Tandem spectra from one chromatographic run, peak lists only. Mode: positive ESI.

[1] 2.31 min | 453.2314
      m/z    RA (%)
  86.0883         3
 105.0337         4
 106.0288         4
 133.9771         3
 139.0751         3
 149.0564         3
 174.1037         3
 207.0834         3
 209.1288         3
 221.0408         3
 233.0659         7
 237.1001         3
 258.9639         3
 295.0507         3
 300.1957         4
 304.9667         3
 309.0200         3
 309.1609         4
 313.1048         3
 315.0742         3
 353.6564         3
 374.1398         3
 409.1692         5
 435.1271         3
 435.2161        18
 436.2252         9
 451.2301         7
 453.2305       100

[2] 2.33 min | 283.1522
      m/z    RA (%)
  93.0323         1
 131.0216         1
 139.0652         1
 143.0935         3
 145.0480         1
 146.0794         2
 175.0238         2
 183.0943         1
 193.0824         1
 193.8909         2
 195.0975         1
 199.8051         2
 203.1764         1
 207.0976         2
 208.0797         2
 211.0846         1
 225.0176         1
 238.0717         1
 243.1567         2
 249.9911         1
 251.0831         4
 252.1233         1
 261.0634         2
 265.1365        10
 266.1339         1
 281.0967         2
 281.1319         8
 283.1494       100

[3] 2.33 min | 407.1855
      m/z    RA (%)
  85.0275         7
 105.0324         8
 112.9918         7
 135.0416         7
 137.0667         9
 143.1047         8
 149.0544        13
 181.0827         7
 186.0534         7
 191.0655         8
 195.0861         8
 207.0679        10
 208.0664         9
 209.0788         9
 233.0684         8
 249.1244        11
 251.1315        11
 252.0373         8
 254.0658         7
 258.0721         9
 283.1566         9
 299.1066        12
 311.1198         7
 318.7075        13
 332.1408        14
 337.9152         7
 349.1896        13
 407.1877       100

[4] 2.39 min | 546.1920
      m/z    RA (%)
 124.0763        13
 138.0938        45
 216.8393         9
 261.1176        14
 263.1652         9
 277.1243         8
 283.1538        37
 329.0674         9
 331.1387         8
 337.1047        67
 340.0578        17
 351.1875         9
 357.1050        19
 369.0244         8
 385.0831        27
 386.0801        11
 402.1235         9
 403.0435         9
 403.0989       100
 404.0949        31
 405.1000        17
 407.0964        28
 410.0909         8
 429.6869         8
 527.1204         8
 543.0638         8
 544.1746        68
 546.1902        61

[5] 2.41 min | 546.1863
      m/z    RA (%)
 126.0900         9
 138.0902        32
 168.0672         8
 190.0888         9
 200.0100         9
 233.0817        10
 244.0799         8
 274.0451         8
 283.1484        31
 307.1440         9
 309.0079         9
 315.0509        10
 324.1288        10
 337.1063        53
 347.0307        10
 385.0904        18
 386.0828        16
 390.0723        18
 403.0950       100
 404.0888        17
 405.0858        19
 405.4969         9
 407.0912        11
 499.1729         8
 532.2458        10
 543.9326         9
 544.1741        82
 546.1852        38

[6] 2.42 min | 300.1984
      m/z    RA (%)
  86.0995         6
 102.0920        34
 112.0881         5
 123.1145        31
 125.0947         5
 127.0417         5
 144.0927         5
 151.0735         9
 159.0355         6
 170.0686         7
 193.1376        79
 193.1693         5
 202.1087        44
 209.1246         7
 216.1205        32
 222.0737         5
 230.1430         9
 234.1919         7
 239.0606         6
 245.0813         6
 250.0701         5
 263.0787         7
 263.1641         5
 269.1107         5
 272.0776         5
 275.1661         6
 279.0760         5
 300.1987       100

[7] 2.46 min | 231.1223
      m/z    RA (%)
  83.0838        31
  84.0888         4
  86.0973         5
 105.0332        14
 111.0797        22
 112.0829         3
 123.0450         4
 139.0720         5
 149.0255         4
 153.0218         3
 157.0189         3
 157.0872        29
 158.0867         4
 161.0479         6
 169.0113         3
 170.0902         3
 175.0985         5
 193.0390         8
 195.0294         5
 196.1542         4
 198.0554         5
 213.1042        11
 215.1330         4
 217.0698         3
 231.1213       100

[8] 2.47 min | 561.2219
      m/z    RA (%)
 213.0444        16
 231.0540        33
 249.0648        34
 387.1332       100
 388.1364        20
 405.1422         7

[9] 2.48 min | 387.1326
      m/z    RA (%)
 127.0437         5
 139.0069        10
 183.0317         4
 187.0624         6
 193.0415         7
 193.1024         4
 195.0309        10
 196.9996         4
 197.0750         4
 201.0834         4
 204.0754         4
 205.0326         5
 211.0899        11
 212.0076         4
 213.0423        21
 219.1071         4
 231.0541        76
 249.0634        91
 250.0667         4
 267.0713         5
 276.1127         4
 385.1502         4
 385.2086         8
 387.1312       100

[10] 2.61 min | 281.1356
      m/z    RA (%)
  80.0246         3
  81.0723         3
  85.0272         2
 121.1024         3
 123.0449         2
 124.0055         2
 127.1097         2
 137.0620         2
 139.0345         9
 165.0878        13
 168.0591         3
 173.0592         3
 183.0990         2
 195.0307         2
 207.0814         2
 215.0271         2
 218.1173         2
 221.2314         2
 225.1077         3
 233.0814         2
 238.0339         3
 253.0529         2
 265.1465         3
 267.0165         3
 271.0758         3
 271.1080         2
 279.0551         3
 281.1351       100

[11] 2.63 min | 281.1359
      m/z    RA (%)
  89.0586         6
 121.0652         5
 121.1022         6
 133.0989         9
 139.0354        12
 151.0736         5
 160.1138         6
 163.0711         6
 165.0963         6
 170.0457         8
 171.1231         5
 176.1198         8
 178.0338         6
 183.1032         6
 191.0301         5
 204.0927         6
 214.9816         5
 223.1344         6
 236.8245         5
 245.1158         5
 245.2614         8
 261.1022         7
 262.1306         6
 263.1448         6
 268.1049         6
 274.9179         7
 279.1495         5
 281.1345       100

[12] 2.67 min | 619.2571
      m/z    RA (%)
 129.0607         9
 201.1663        16
 204.0682         8
 209.0948         8
 239.0163        12
 291.0859         8
 305.1330         8
 307.1520        47
 308.1539        15
 309.1329        12
 335.1938         8
 337.1107        11
 353.1946        13
 381.0689         9
 430.1477        12
 446.1622         8
 471.0547         8
 473.1931         9
 479.4944         9
 500.2233        10
 505.1839         8
 549.1642        10
 582.0095        10
 616.2569        11
 616.7488         8
 617.2403        11
 617.2805        10
 619.2622       100

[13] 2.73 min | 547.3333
      m/z    RA (%)
  89.0605        96
 131.0671        21
 133.0845        88
 134.0916         9
 165.0701         9
 177.1101        54
 205.0434         8
 221.1263        11
 239.1494         9
 245.1406         7
 249.1082        13
 254.0531         7
 265.1588        21
 267.0957         7
 283.1736        12
 328.1403        10
 335.1487         7
 337.1041        29
 338.1068         9
 371.2219        12
 374.0341         7
 386.1405        10
 397.2110         7
 397.2903         7
 531.1766         8
 545.1907        13
 545.2720        11
 547.3340       100

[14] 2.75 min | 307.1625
      m/z    RA (%)
  83.0815         7
  84.0912         8
 100.0485        10
 126.0895         7
 136.0721        25
 138.0929        51
 152.0670        32
 164.0694       100
 165.0751        12
 182.0776        27
 200.0891         8
 207.0528         8
 215.0205         9
 226.1571         7
 238.0295         8
 245.0759         8
 249.1137         9
 258.0367         8
 271.1355         7
 272.0604         9
 272.1515         8
 286.0634         8
 288.0684        10
 290.1086        14
 290.1462         9
 291.1711         8
 296.9147        10
 305.1532        25

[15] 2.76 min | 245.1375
      m/z    RA (%)
  83.0825         5
  93.0683         6
 113.0560         9
 123.0821         7
 125.0417         7
 125.0592         6
 125.0954        27
 131.0873         6
 146.9959         7
 148.1165         6
 159.0481         9
 164.0449        10
 165.0379        14
 171.0991         8
 174.0653         7
 189.1027        21
 190.1163         6
 191.1008         6
 211.1339         8
 212.0873        10
 214.0247         7
 215.0808         7
 226.1623         9
 227.1252        40
 229.1048         6
 236.1003         7
 236.9646         9
 245.1395       100

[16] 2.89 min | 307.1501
      m/z    RA (%)
  97.1016         1
 109.0910         1
 124.0740         2
 140.0715         2
 147.0298         2
 149.0393         1
 150.0608         2
 164.0673         5
 166.0871         1
 171.0411         2
 171.0638         2
 194.8457         2
 194.9944         2
 201.0595         2
 207.0912         1
 229.0905         2
 230.0960         1
 235.0661         1
 241.0272         2
 244.7912         1
 250.1415         1
 259.0715         2
 278.0838         1
 279.0731         1
 290.1380         2
 298.1281         2
 305.1365         4
 307.1508       100

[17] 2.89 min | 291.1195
      m/z    RA (%)
  83.0850         3
 105.0339         7
 109.0998         3
 135.0781         3
 138.0951         4
 142.0461         3
 149.0624         5
 150.9853         3
 154.9903         3
 165.1234         3
 172.0691         3
 177.9865         4
 180.0280         3
 190.0805         5
 190.1008         5
 195.0107         4
 211.0699         4
 215.1319         6
 216.0902         3
 227.0799         5
 228.0891         3
 248.0127         3
 250.0675         4
 254.1343         3
 270.1481         4
 271.1694         4
 289.1178         4
 291.1187       100

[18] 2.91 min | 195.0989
      m/z    RA (%)
 121.1009         9
 133.0884         9
 135.0399        28
 149.0948        11
 151.1211        14
 152.0662         9
 163.0698        10
 173.0414         6
 179.1201         5
 195.0992       100

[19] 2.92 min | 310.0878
      m/z    RA (%)
  99.0798        55
 121.0637        62
 123.0427        53
 142.0942        59
 142.1514        52
 155.1100        93
 156.0255        52
 159.0020        66
 162.0620        55
 167.0673        90
 172.0160        59
 173.0390        64
 173.0917        57
 177.0010        60
 180.0755        59
 183.0738        52
 189.1176        57
 207.1360        69
 209.0779        97
 218.1222        57
 226.0991        52
 227.1755        59
 235.1741        57
 264.0730        53
 264.8874        57
 280.0860        76
 291.1552        59
 308.1581       100

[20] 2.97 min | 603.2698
      m/z    RA (%)
 209.0667         4
 227.0574         9
 245.0697        40
 246.0748         4
 263.0792        44
 264.0835         4
 303.1331         4
 307.1551         5
 415.1632       100
 416.1649        22
 417.1642         6
 433.1784         6

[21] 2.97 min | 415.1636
      m/z    RA (%)
  81.0696        10
 109.0706        12
 139.0193        12
 145.0607        11
 147.0410        11
 153.0207        13
 164.0553        14
 171.0307        17
 183.0821        10
 189.1140        18
 196.0623        11
 213.1085        18
 225.1044        10
 227.0579        20
 228.0591        16
 237.7762        15
 245.0663        53
 249.0242        10
 249.1010        10
 263.0779        55
 281.0988        15
 310.1278        15
 339.1551        11
 377.2369        12
 385.1716        11
 398.1480        13
 407.1282        11
 415.1618       100

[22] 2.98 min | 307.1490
      m/z    RA (%)
 107.0634         2
 107.0839         2
 110.0710         2
 115.0601         3
 124.0302         2
 126.0940         3
 138.0907         3
 166.0844         4
 179.1119         2
 180.0531         2
 180.0905         4
 181.0489         2
 189.1160         2
 190.8168         2
 198.1336         2
 210.0707         2
 224.1012         2
 243.1523         2
 245.0687         4
 263.0757         2
 273.1354         2
 276.1133         2
 276.2075         2
 289.1426         3
 290.1396         3
 291.1603         9
 305.1379         8
 307.1524       100

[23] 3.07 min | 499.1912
      m/z    RA (%)
  97.0273         8
 120.0804         6
 169.0628         6
 192.1012         5
 193.0881         5
 196.1175         5
 239.1598         5
 281.1476         5
 284.1549         6
 303.1155         7
 307.1501         5
 317.1650         7
 318.0890         5
 327.8125         6
 351.1266         6
 359.1571         6
 372.1113         5
 376.9630         8
 413.1876         6
 442.2421         7
 446.0916         5
 481.2387         7
 484.2107         5
 496.1919         8
 497.2411         8
 497.2668         7
 497.3154         5
 499.1919       100

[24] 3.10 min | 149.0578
      m/z    RA (%)
  94.9748         1
 102.9857         1
 105.0332        20
 106.0364         1
 107.0786         1
 122.0177         1
 149.0587       100

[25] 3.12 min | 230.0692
      m/z    RA (%)
  95.0481         4
  99.9793         4
 105.0334        53
 106.0361         9
 107.0863         5
 119.0033         3
 137.0923         2
 139.1087         3
 149.0588         9
 150.0620        17
 157.0888         3
 159.1152         3
 160.9909         5
 163.0266         9
 179.0007         8
 181.0438         4
 182.9807         2
 196.9806         3
 197.0123        40
 198.0205         3
 203.1392         2
 212.0950         8
 214.8447         2
 215.0228        31
 216.0235         3
 222.0889         3
 225.0526         5
 230.0709       100

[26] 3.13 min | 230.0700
      m/z    RA (%)
  77.0379         7
  95.0506         8
 105.0332        88
 105.0716         6
 137.0259        10
 149.0176         6
 149.0587        36
 150.0600        43
 151.0645         6
 160.9872         6
 163.0262         9
 166.1314         9
 173.1130         7
 179.0026        47
 181.0417        26
 187.0871         8
 193.1178        11
 197.0131        30
 198.0111        11
 207.0547         9
 211.0959         8
 211.1328        10
 215.0220        35
 217.0614        17
 219.0092         7
 220.0934         9
 226.0799         6
 230.0697       100

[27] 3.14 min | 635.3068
      m/z    RA (%)
 269.1283         4
 343.1646       100
 344.1682        22
 635.3089        49

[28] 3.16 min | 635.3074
      m/z    RA (%)
 343.1646       100
 344.1689        23
 635.3088        82

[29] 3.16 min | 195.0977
      m/z    RA (%)
  86.0678         7
  91.0503         6
  99.0429        10
 107.0829        10
 111.0826         7
 120.0443         6
 129.0735         8
 135.0441        25
 135.0929         7
 149.0928         7
 154.1402         6
 160.0721        11
 173.0226         7
 179.1468         6
 190.9671         7
 195.0992       100

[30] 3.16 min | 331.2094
      m/z    RA (%)
 105.0127         4
 105.0349         4
 107.0835         4
 127.0770         4
 129.0527         3
 135.1172         3
 149.0598        81
 151.0756         3
 192.1479         3
 255.1174         4
 287.0834         5
 295.0974         9
 298.1349         3
 311.1801         4
 312.1375         4
 329.1978        14
 331.2094       100

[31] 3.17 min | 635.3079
      m/z    RA (%)
 343.1650       100
 344.1693        25
 510.2247         5
 633.3441         5
 635.3093        65

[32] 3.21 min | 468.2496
      m/z    RA (%)
 114.0931         5
 133.0868         5
 144.0782         7
 156.0793         7
 180.1007         8
 195.0967         6
 197.1062         7
 211.1219        18
 212.1352        14
 225.1338        10
 226.1391         5
 261.1025         8
 269.1266         9
 270.1385        16
 271.1449        12
 281.1339         5
 283.1447         8
 285.1610        32
 286.1590        13
 296.0852         5
 343.1673        21
 344.1699       100
 345.1791        33
 420.2851         8
 461.2743         7
 465.2391        13
 466.2917        28
 468.2481        85

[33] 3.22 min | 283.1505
      m/z    RA (%)
  93.0703         5
 121.0995         7
 130.0763         5
 133.0970         4
 150.0679         6
 159.1144         9
 194.0196         5
 197.0475         6
 203.0596         4
 205.0453         7
 205.1222        12
 206.0518         6
 215.1097         4
 223.1340        11
 225.1498         5
 230.0830         6
 231.1794         5
 237.1511         5
 249.0742         5
 249.1147         8
 253.1109         6
 259.0312         4
 265.1007         5
 265.1421        14
 266.1469         6
 274.1413         6
 281.1745        12
 283.1502       100

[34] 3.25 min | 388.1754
      m/z    RA (%)
 115.0517         7
 133.0644        48
 137.0594         7
 144.0392         7
 147.0429         8
 159.0849         7
 167.0626         8
 177.0549        59
 178.0620         7
 193.0538         8
 205.0477        24
 209.1398         8
 211.0729         9
 233.0527        10
 238.1021        14
 239.1102         8
 250.1074        13
 253.0849         8
 266.1235         7
 271.0933        25
 281.0792        17
 297.1174        12
 313.1087        37
 355.1171        46
 370.1659        42
 371.1754        19
 373.1326        14
 388.1773       100

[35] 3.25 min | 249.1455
      m/z    RA (%)
 107.0869         6
 111.0788         5
 161.0533         7
 169.9746         7
 176.0993         6
 177.0178         7
 177.0568         7
 186.0985         6
 197.1134         5
 201.0103         6
 207.1064        16
 208.1077         9
 210.9297         3
 215.0210         4
 224.0899         5
 231.0963         6
 232.1973         4
 237.0831         5
 247.0834         3
 249.1472       100

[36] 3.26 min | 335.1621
      m/z    RA (%)
 149.0602         8
 197.0933         5
 212.1124         5
 214.1234         5
 215.0843         4
 227.0799         5
 229.1327        13
 243.1124        14
 257.1277        70
 258.1305        13
 285.1228        41
 286.1260        12
 303.1342       100
 304.1335        18

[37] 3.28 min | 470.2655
      m/z    RA (%)
  83.0850         3
 148.0747         5
 156.0787         7
 166.0871        10
 197.1015         2
 198.1132         3
 211.1252         6
 212.1302         5
 213.1404         2
 226.1353         2
 227.1503         5
 257.1245         3
 270.1291         4
 272.1541         6
 285.1589         8
 286.1603         3
 344.1729        22
 345.1788        53
 346.1852        12
 347.1841         4
 454.2385         2
 467.2356         3
 467.2593         4
 468.2448        10
 468.3075        16
 470.2661       100

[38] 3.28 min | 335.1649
      m/z    RA (%)
 149.0597        15
 150.0592        12
 153.0522         6
 156.0594         5
 167.0832         5
 182.0541         6
 201.1386         7
 212.1093         8
 213.0708         5
 214.1215         5
 215.0777        12
 215.1182         8
 229.1354         8
 230.1344         6
 233.1126         5
 242.1014        10
 243.1145        30
 245.1587         5
 257.1250        58
 259.1494         6
 285.1226       100
 286.1251        24
 289.1826         5
 301.1192         9
 303.1324        92
 303.1758         7
 304.1347        27
 333.1519        16

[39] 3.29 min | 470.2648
      m/z    RA (%)
  99.0433         5
 110.0721         9
 140.0703         3
 156.0740         8
 175.1180         4
 180.0987         9
 211.1214         4
 212.1283         3
 240.1653         3
 252.1193         3
 272.1449         4
 285.1268         4
 285.1629         7
 301.1541         6
 303.1804         6
 337.1115         4
 343.1646         6
 344.1694        18
 345.1331         8
 345.1803        49
 346.1875        16
 387.6770         4
 422.2956         4
 467.2305         4
 467.2589         9
 468.2480         6
 468.3095        33
 470.2689       100

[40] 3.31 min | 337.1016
      m/z    RA (%)
  92.9973         1
 120.0768         1
 124.0765         1
 145.0970         1
 207.1048         1
 214.0987         1
 223.0876         1
 225.0433         1
 229.1319         1
 235.1015         1
 277.1295         1
 279.1481         1
 285.1197         2
 299.1440         1
 303.1303         2
 304.1534         1
 307.6729         1
 317.1459         1
 321.1747         1
 335.1823        12
 337.1045       100

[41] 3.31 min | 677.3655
      m/z    RA (%)
  89.0605        18
 123.0452         9
 133.0908        12
 157.0866         9
 166.0859         9
 177.1108        12
 214.0141         7
 221.1400         9
 240.1029         7
 331.1275        10
 335.1816        22
 337.1013        55
 337.1597         9
 338.1036        16
 347.1776         8
 365.0627         8
 365.1323       100
 365.1940        16
 366.1343        26
 523.2349         8
 591.4989        10
 645.2450         8
 666.3351         8
 667.3703         9
 667.8788        10
 674.3593        19
 674.8568        17
 677.3688        75

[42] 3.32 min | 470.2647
      m/z    RA (%)
  97.0282         4
 107.0467         3
 110.0682         4
 124.0760         3
 126.0917         5
 156.0746         3
 166.0849        12
 180.1024         7
 181.1073         3
 211.1182         5
 212.1416         3
 221.0227         3
 229.1502         3
 271.1457         8
 272.1542         7
 274.1407         3
 285.1656         8
 302.1514         3
 303.1707         4
 333.6561         3
 344.1750         7
 345.1802        79
 346.0763         3
 346.1826        24
 467.2531         9
 468.2518        11
 468.3123        33
 470.2675       100

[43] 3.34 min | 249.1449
      m/z    RA (%)
  84.9596         3
 105.0327         5
 119.0837         2
 147.0118         3
 165.0746         3
 169.0980         3
 177.0878         4
 187.1134         4
 191.1051         3
 215.0213         3
 221.1127         3
 223.0640         3
 242.0439         3
 249.1458       100

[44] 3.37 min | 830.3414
      m/z    RA (%)
 180.1011       100
 181.1035        13
 303.1697        65
 304.1789        14
 391.0917         5
 403.0951        12
 528.1777        21
 529.1800        10
 830.3456        17

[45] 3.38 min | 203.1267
      m/z    RA (%)
  79.0533        10
  93.0684         6
  93.9557         5
  97.0985         6
 121.1052        11
 133.0976         5
 134.9822         6
 137.0278         7
 138.9621         7
 139.1100         6
 143.9549         5
 144.0658        10
 151.0730         7
 153.0616         7
 154.0558         9
 157.1185         6
 176.9779         7
 178.9640         7
 184.9888         5
 185.0403         7
 185.1139        14
 187.1319        14
 203.1288       100

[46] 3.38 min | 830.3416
      m/z    RA (%)
 121.0871         4
 124.0716         4
 180.1022       100
 181.1050        17
 301.1541         8
 303.1679        22
 347.1550        14
 391.0936         4
 403.0984        13
 528.1820        15
 529.1679         6
 827.3019         5
 830.3422         8

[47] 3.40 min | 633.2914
      m/z    RA (%)
 136.0716         7
 289.1219         7
 296.1036         7
 316.1385        10
 317.1425         7
 319.1257         7
 327.1249         7
 337.1010        12
 338.1090         8
 343.1318         8
 352.1115         9
 376.1705        19
 377.1722        15
 392.1994         7
 406.2050         9
 432.2101        11
 435.1878         7
 436.1834        10
 448.1968         9
 450.1985        37
 465.2286        14
 466.2431        12
 479.1711         7
 508.2051        81
 508.9990         7
 509.2121        62
 510.2276        24
 633.2913       100

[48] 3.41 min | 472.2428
      m/z    RA (%)
 124.0750         8
 168.0654         6
 180.1013       100
 181.1068         9
 303.1699        27
 346.1497         4
 347.1612        26
 348.1617         8
 469.3069         9
 470.3046         4
 472.2419        57

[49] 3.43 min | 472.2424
      m/z    RA (%)
  86.1002         5
 120.0779         6
 124.0761        16
 138.0860         7
 139.0302         5
 156.0775         8
 167.1051         5
 168.0679         9
 180.1005       100
 181.1037        10
 255.0909         5
 264.1155         5
 299.1833         5
 303.1709        43
 344.1247         5
 345.1456        35
 346.1494         9
 347.1273         6
 347.1585        29
 348.1544         5
 399.1244        10
 400.1219         6
 453.2569         5
 469.2473         7
 469.3088        14
 470.2133        15
 470.3160        11
 472.2409        44

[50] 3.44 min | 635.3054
      m/z    RA (%)
 188.0679         6
 241.1030         5
 272.1112         5
 285.1235         5
 297.1615         8
 305.1620         6
 323.1478         6
 325.1633         9
 337.1029        13
 338.1031         5
 343.1261        36
 343.1660         8
 344.1412         7
 344.1636         7
 359.1350         6
 388.1280         6
 389.1414         6
 441.1489         6
 442.2637         8
 450.2032        12
 473.1471         6
 508.2081         6
 510.2238       100
 511.2233        20
 617.2987         6
 632.2779         9
 633.2556         7
 635.3122        65

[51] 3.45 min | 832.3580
      m/z    RA (%)
 180.1016       100
 181.1044        10
 303.1703        51
 304.1724        13
 305.1845         8
 403.0986         5
 528.1841        10
 530.1960        15
 531.1987         5
 832.3580        12

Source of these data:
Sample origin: Homo sapiens
Acquired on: maXis
Sample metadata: material: feces
Study: Danone fermentation study
Keywords: fecal, fermentation, fermented foods
